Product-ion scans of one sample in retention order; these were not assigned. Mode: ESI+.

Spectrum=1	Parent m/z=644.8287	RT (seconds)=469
84.0441   20
126.0544   304
138.0544   152
144.0649   62
168.0649   109
186.0755   190
204.0858   1000
205.0892   92
309.2569   23
336.1285   36
366.1389   83
425.3420   34
498.1817   24
528.1920   120
529.1954   30
624.2144   30
//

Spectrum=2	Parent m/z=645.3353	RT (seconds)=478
84.0442   21
126.0546   284
138.0544   128
144.0652   63
168.0650   102
186.0756   181
204.0861   1000
205.0895   91
311.2732   23
336.1288   35
366.1392   85
427.3571   31
498.1824   25
528.1920   111
529.1959   23
624.2131   30
//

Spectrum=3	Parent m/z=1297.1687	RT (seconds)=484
126.0545   71
138.0544   47
144.0646   22
168.0649   84
186.0757   92
204.0863   1000
205.0892   98
206.0906   20
241.0701   22
300.1076   35
336.1285   47
366.1402   133
367.1432   21
462.1607   31
498.1832   35
528.1931   391
529.1964   90
530.1977   28
624.2144   131
625.2178   42
660.2364   79
661.2390   24
//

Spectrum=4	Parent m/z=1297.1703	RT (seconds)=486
126.0544   67
138.0546   55
168.0656   72
186.0756   84
204.0861   1000
205.0894   97
206.0913   23
300.1078   37
336.1282   53
366.1393   147
367.1423   23
462.1618   33
498.1817   38
528.1929   351
529.1959   85
530.1982   27
624.2142   114
625.2177   34
660.2360   83
//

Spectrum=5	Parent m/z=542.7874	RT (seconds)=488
83.0495   57
85.0282   77
97.0285   79
126.0549   340
127.0385   71
138.0546   407
144.0662   101
145.0492   74
168.0657   268
186.0759   156
204.0867   1000
205.0896   82
300.1074   86
309.2586   158
310.2609   48
327.2681   113
366.1408   161
407.3321   79
425.3428   462
426.3460   148
462.1614   49
528.1942   157
//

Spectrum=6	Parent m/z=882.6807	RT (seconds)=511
325.2511   24
365.2830   44
383.2935   1000
384.2968   288
385.3011   34
397.3093   63
415.3196   817
416.3232   231
417.3262   31
450.3566   192
451.3605   59
455.3134   26
//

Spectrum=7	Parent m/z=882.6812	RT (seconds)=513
365.2835   40
383.2935   1000
384.2972   246
385.3003   36
397.3099   62
415.3199   764
416.3231   222
417.3270   33
450.3571   184
451.3606   51
//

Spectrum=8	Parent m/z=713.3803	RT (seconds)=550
127.0385   52
149.0953   20
229.0704   20
247.0808   118
368.1824   1000
369.1859   212
370.1869   24
386.1809   47
449.3058   27
713.3732   33
//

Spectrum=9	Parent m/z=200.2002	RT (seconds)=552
159.0663   55
200.2003   1000
//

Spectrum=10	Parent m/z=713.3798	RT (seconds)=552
109.0281   22
127.0387   71
135.1159   21
149.0957   22
169.0489   23
229.0702   24
247.0813   138
368.1829   1000
369.1861   197
370.1883   28
386.1813   51
449.3057   37
467.3152   23
713.3763   37
//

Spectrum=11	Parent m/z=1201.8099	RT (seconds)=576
95.0854   28
109.1007   56
119.0852   29
121.1007   89
123.1163   43
133.1008   56
135.1165   30
137.0957   41
147.1166   32
149.1322   34
161.1321   33
163.1479   29
173.1320   32
175.1477   60
177.1635   38
187.1477   30
189.1634   73
207.1740   31
215.1789   128
229.1947   39
231.1743   47
283.2418   57
299.2369   88
301.2522   48
403.3360   37
421.3463   1000
422.3496   337
423.3543   49
439.3567   970
440.3602   307
441.3637   49
601.4097   291
602.4127   111
763.4627   34
859.6959   28
877.7079   30
//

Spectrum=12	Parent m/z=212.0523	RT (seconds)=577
109.0105   411
212.0523   1000
//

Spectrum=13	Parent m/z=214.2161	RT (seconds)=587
88.0753   46
102.0913   45
109.0105   110
212.0522   239
214.2159   1000
//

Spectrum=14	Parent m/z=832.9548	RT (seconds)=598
103.0386   64
109.0281   58
109.1012   29
121.1006   33
127.0389   239
133.1008   38
135.1167   31
137.0961   77
145.0493   32
159.1171   29
169.0494   93
179.1062   118
187.0603   102
189.1638   73
229.0705   222
229.1950   157
247.0811   1000
248.0852   88
297.2223   43
419.3310   108
420.3337   34
437.3426   330
438.3448   89
455.3527   207
456.3555   44
519.3311   36
537.3442   44
538.3467   30
683.4166   31
712.4125   53
712.9131   70
713.4133   44
723.3958   75
724.3981   45
783.4183   76
784.4203   61
//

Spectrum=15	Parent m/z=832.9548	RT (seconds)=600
103.0390   51
109.0284   80
109.1008   29
121.1008   28
127.0388   217
133.1009   45
135.1163   41
137.0959   88
145.0497   35
159.1166   30
169.0495   115
179.1067   87
187.0601   111
189.1630   67
205.0700   51
229.0704   229
229.1949   147
247.0810   1000
248.0843   91
297.2216   33
419.3313   114
420.3348   30
437.3410   328
438.3446   101
455.3529   188
456.3569   28
519.3323   34
537.3419   63
683.4161   39
712.4126   60
712.9169   56
713.4128   43
723.3959   86
724.4014   50
783.4164   58
784.4222   40
//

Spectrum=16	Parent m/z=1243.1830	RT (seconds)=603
109.0288   27
127.0391   121
137.0958   34
169.0497   48
179.1074   61
187.0604   75
189.1638   34
205.0706   145
229.0705   159
229.1950   94
247.0811   1000
248.0848   117
297.2215   65
419.3314   104
420.3353   37
437.3423   369
438.3450   108
455.3530   198
456.3560   75
683.4152   35
701.4267   52
723.3979   179
724.3994   121
725.3979   47
742.4188   30
743.4324   31
783.4193   80
784.4235   49
785.4208   36
802.4446   32
832.9557   27
843.4409   64
844.4418   39
903.4599   88
904.4630   61
905.4641   31
//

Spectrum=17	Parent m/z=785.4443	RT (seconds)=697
109.0279   49
109.1004   65
121.1016   33
127.0389   62
133.1000   35
135.1160   49
159.1162   43
169.0482   33
184.0728   348
189.1625   33
204.0865   35
205.0713   38
229.0694   33
245.0628   52
247.0802   35
289.0912   96
419.3300   88
422.3492   51
523.5090   66
524.5110   40
663.3864   475
664.3900   166
665.4022   747
666.4055   279
667.4102   58
723.4083   532
724.4111   240
725.4186   138
726.4277   37
783.4277   1000
785.4422   578
//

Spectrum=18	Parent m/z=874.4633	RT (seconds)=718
103.0387   49
109.0284   50
109.1009   51
121.1009   43
127.0386   238
133.1007   34
137.0952   46
159.1167   58
169.0485   113
175.1476   33
187.0595   115
189.1629   42
229.0701   229
247.0804   1000
248.0840   59
281.2260   44
289.0916   60
297.2208   147
419.3305   242
420.3350   39
437.3407   198
438.3456   51
497.3622   39
683.4148   72
705.3837   54
743.4351   31
765.4036   40
//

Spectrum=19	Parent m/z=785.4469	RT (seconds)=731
95.0851   61
107.0854   47
109.0282   419
109.1011   76
119.0851   124
121.1004   93
123.1164   63
127.0387   299
133.1009   136
135.1164   73
137.0957   276
147.1156   54
151.1113   67
169.0491   457
170.0514   47
179.1061   274
184.0727   1000
185.0750   69
187.1474   47
189.1633   211
190.1690   60
227.1797   50
229.1946   384
230.1984   77
289.0913   59
331.1023   813
332.1053   159
419.3295   143
420.3322   50
437.3419   574
438.3446   189
523.5084   189
524.5112   53
723.4075   46
783.4280   113
785.4440   64
//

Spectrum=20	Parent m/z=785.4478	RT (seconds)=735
109.0281   224
109.0646   39
109.1009   49
119.0853   46
123.1166   47
127.0386   204
133.1010   77
135.1156   50
137.0957   137
147.1162   39
169.0489   250
179.1064   172
184.0728   1000
185.0752   42
189.1627   102
229.1947   222
289.0915   64
331.1021   475
332.1049   59
419.3302   76
437.3407   283
438.3449   127
523.5084   167
524.5104   84
723.4041   58
724.4129   41
783.4283   83
785.4442   52
//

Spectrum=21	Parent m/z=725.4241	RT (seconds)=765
103.0390   22
109.0281   29
127.0392   60
137.0963   22
169.0495   28
184.0733   223
229.0704   28
245.0642   43
247.0811   44
289.0924   87
419.3321   22
421.3458   56
422.3503   47
423.3521   28
665.4038   741
666.4070   306
667.4091   94
725.4245   1000
//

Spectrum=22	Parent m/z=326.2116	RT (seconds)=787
70.0654   39
81.0706   37
95.0861   39
109.1018   33
110.0605   20
124.0754   21
126.0554   92
128.0707   56
130.0868   92
140.0706   144
152.0705   41
154.0502   66
166.0864   93
172.0616   29
308.2229   164
309.2253   42
324.2542   1000
326.2155   83
//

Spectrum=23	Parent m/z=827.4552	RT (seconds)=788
109.0283   92
127.0392   81
169.0504   55
184.0736   336
229.0709   51
247.0812   174
248.0849   57
287.0737   82
353.2311   236
354.2350   48
422.2518   71
422.3509   50
424.2680   660
425.2719   172
427.3031   55
705.4002   344
706.4031   148
707.4158   1000
708.4188   408
709.4227   128
765.4202   233
766.4252   147
767.4371   120
768.4390   63
825.4430   598
827.4567   758
//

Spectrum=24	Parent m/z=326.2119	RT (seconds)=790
70.0653   20
81.0705   42
95.0860   58
109.1015   47
110.0604   34
112.0763   21
114.0553   32
124.0761   22
126.0552   110
128.0707   67
130.0867   54
138.0918   25
140.0343   27
140.0706   151
152.0716   49
154.0501   113
166.0865   111
172.0605   48
308.2229   121
309.2271   24
324.2537   1000
326.2131   80
//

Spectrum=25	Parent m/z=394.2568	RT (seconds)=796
154.0502   55
182.0814   96
392.2785   390
394.2573   1000
//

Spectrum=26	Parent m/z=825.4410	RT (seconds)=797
103.0395   33
109.0295   39
109.1012   25
121.1015   27
127.0390   158
128.0423   37
169.0499   66
184.0736   180
187.0597   60
229.0704   81
247.0820   280
248.0839   78
287.0741   24
370.2967   37
394.2567   32
408.1750   42
419.3307   28
420.3345   41
421.3447   39
568.3013   28
705.3986   576
706.4025   252
707.4116   148
708.4167   42
765.4198   370
766.4246   190
767.4284   54
821.4868   58
822.4993   27
825.4420   1000
//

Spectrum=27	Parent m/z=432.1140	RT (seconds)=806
118.0860   115
128.0697   32
154.0500   47
286.1798   31
352.1877   480
353.1906   100
370.2967   51
430.3873   30
432.1137   1000
//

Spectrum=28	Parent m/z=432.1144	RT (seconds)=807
118.0853   82
352.1883   486
353.1915   81
432.1144   1000
//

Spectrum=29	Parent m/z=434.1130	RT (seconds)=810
140.0691   57
166.0861   47
352.1876   517
353.1909   119
432.1141   813
434.1122   1000
//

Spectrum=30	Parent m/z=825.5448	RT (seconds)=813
119.0857   22
128.0703   146
140.0682   116
154.0496   116
161.1322   119
162.1353   31
168.0631   22
170.0803   44
172.0600   52
182.0811   67
184.0732   62
185.1319   29
192.1014   23
279.1931   77
312.1956   123
313.1996   51
330.2062   33
410.1329   96
411.1359   82
412.1304   539
413.1338   183
414.1365   25
424.2665   1000
425.2699   238
426.2731   30
//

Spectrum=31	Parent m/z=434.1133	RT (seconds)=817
126.0532   52
154.0492   44
352.1881   482
353.1912   93
432.1144   824
434.1125   1000
//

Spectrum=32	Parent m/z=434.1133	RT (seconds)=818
140.0702   54
154.0488   81
352.1882   449
353.1915   104
432.1140   881
434.1126   1000
//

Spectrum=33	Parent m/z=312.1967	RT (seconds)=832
95.0857   57
109.1009   54
114.0553   42
126.0549   96
140.0707   87
152.0697   112
166.0858   56
310.2374   1000
312.1960   111
//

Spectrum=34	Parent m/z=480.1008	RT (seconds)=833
352.1890   225
353.1905   42
480.1002   1000
//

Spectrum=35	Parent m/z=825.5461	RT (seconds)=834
126.0529   66
154.0481   40
184.0733   502
293.2089   67
370.2953   36
422.2871   42
424.2673   1000
425.2705   215
426.2737   43
458.1175   71
480.1018   51
//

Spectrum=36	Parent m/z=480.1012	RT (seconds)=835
352.1886   230
353.1934   41
480.1005   1000
//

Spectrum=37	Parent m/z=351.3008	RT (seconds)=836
86.0603   21
95.0857   21
97.0283   46
108.0444   29
112.0399   33
113.0238   32
114.0548   95
126.0550   170
128.0703   223
140.0339   346
140.0703   125
152.0706   48
154.0495   1000
155.0532   32
158.0443   106
168.0648   22
170.0812   34
172.0603   402
173.0633   20
182.0809   74
318.2434   50
334.2366   43
336.2533   617
337.2553   46
351.3005   99
//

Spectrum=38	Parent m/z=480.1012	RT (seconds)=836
352.1883   237
353.1916   43
480.1004   1000
//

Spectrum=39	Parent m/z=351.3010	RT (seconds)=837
81.0707   27
95.0855   29
97.0281   49
99.0073   27
112.0394   51
113.0233   43
114.0547   220
123.0433   26
126.0548   246
128.0703   250
140.0338   627
140.0703   118
152.0708   61
154.0494   1000
154.0844   28
155.0528   33
156.0652   27
158.0447   212
166.0852   32
168.0654   68
170.0805   42
172.0600   417
182.0806   79
318.2428   60
334.2365   51
336.2530   797
337.2567   59
351.3016   95
//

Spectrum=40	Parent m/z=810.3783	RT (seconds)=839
86.0966   20
154.0483   21
168.0774   23
184.0730   326
293.2083   24
351.3008   43
352.1877   217
353.1913   43
353.2662   289
354.2692   64
406.2928   69
407.2941   21
408.2721   90
424.2664   318
425.2700   74
438.2829   25
458.1192   36
480.1007   1000
481.1030   194
482.1057   24
550.5569   39
//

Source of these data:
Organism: Melophlus (sponge)
Preparation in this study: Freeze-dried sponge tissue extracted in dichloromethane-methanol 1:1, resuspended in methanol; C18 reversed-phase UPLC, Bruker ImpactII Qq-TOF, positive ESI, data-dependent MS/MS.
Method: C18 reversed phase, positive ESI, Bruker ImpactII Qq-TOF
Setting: Guam
Material: frozen sponge tissue
Extract: dichloromethane-methanol (1:1)
Data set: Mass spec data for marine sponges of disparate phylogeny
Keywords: Marine sponge, Natural products
